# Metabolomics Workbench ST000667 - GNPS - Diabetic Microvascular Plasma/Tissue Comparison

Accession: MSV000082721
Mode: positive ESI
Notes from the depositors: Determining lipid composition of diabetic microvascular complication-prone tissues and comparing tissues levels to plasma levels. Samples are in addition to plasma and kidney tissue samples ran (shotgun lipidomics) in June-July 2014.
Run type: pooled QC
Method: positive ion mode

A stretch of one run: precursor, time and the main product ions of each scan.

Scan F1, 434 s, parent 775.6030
strong (>30%): 578.5176 757.6229
medium (5-30%): 264.2682 265.2717 313.2718 314.2769 339.2878 340.2908 390.2748 575.5543 576.5588 577.5137 577.5620 593.5681 594.5687 595.5728 596.5288 756.6213
weak (<5%): 184.0704 266.2733 292.2997 341.3033 564.5537 565.5577 579.5778 587.5347 613.5850 755.6111

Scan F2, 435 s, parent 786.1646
strong (>30%): 184.0726
weak (<5%): 124.9994 767.6348

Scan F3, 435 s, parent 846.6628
strong (>30%): 788.6097
medium (5-30%): 184.0729 846.6624

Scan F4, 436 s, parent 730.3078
strong (>30%): 339.2883 340.2917 390.2747 391.2780 588.5386
medium (5-30%): 341.2940 392.2798 463.2986 589.5422
weak (<5%): 265.2515 266.2540 292.2984 293.3025 305.2838 306.2852 462.2943 464.3048 587.5361 711.5484 712.5453

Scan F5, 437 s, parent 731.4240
strong (>30%): 339.2865 340.2913 341.2932 391.2771 392.2808 589.5416 590.5471
medium (5-30%): 342.2968 390.2741 393.2831 465.3057 588.5371 713.5615
weak (<5%): 265.2497 266.2524 292.2944 293.3016 294.3086 307.2858 309.3019 310.3038 463.2923 464.2999 466.3279 712.5389

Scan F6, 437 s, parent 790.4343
strong (>30%): 184.0731
medium (5-30%): 185.0757 186.0775 605.5441
weak (<5%): 125.0003 755.6161

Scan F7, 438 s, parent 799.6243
strong (>30%): 619.5796 781.6285
medium (5-30%): 184.0729 264.2665 265.2705 589.5676 601.5686 618.5765 788.6030
weak (<5%): 600.5658 603.5834 637.5917

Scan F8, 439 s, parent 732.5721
strong (>30%): 591.5538 732.5646
medium (5-30%): 340.2913 341.2915 342.2967 391.2757 392.2754 393.2825 579.5344 589.5428
weak (<5%): 97.1044 121.1006 184.0750 306.2882 309.3002 338.2760 339.2890 343.2982 387.2881 390.2740 390.2888 394.2865 465.3147 587.5209 590.5383 590.5580 714.5546 730.2113

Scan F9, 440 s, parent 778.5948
strong (>30%): 387.2882 392.2914 637.5510
medium (5-30%): 510.2945
weak (<5%): 294.3142 307.2989 361.2719 418.3052 466.3246 760.5602

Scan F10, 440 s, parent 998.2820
strong (>30%): 998.2787
medium (5-30%): 341.0181 355.0679 371.0995 429.0862 445.1184 503.1029 963.2483
weak (<5%): 221.0837 223.0631 266.9972 281.0497 285.0109 297.0801 299.0607 359.0270 415.0300 519.1371 593.1571 725.1597 746.5652 947.1996

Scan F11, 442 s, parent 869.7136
strong (>30%): 811.6602
medium (5-30%): 184.0732 684.5941 869.7160
weak (<5%): 683.5950 809.5469 809.6453

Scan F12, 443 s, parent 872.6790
strong (>30%): 814.6230
medium (5-30%): 184.0729 687.6129 872.6784
weak (<5%): 855.6081
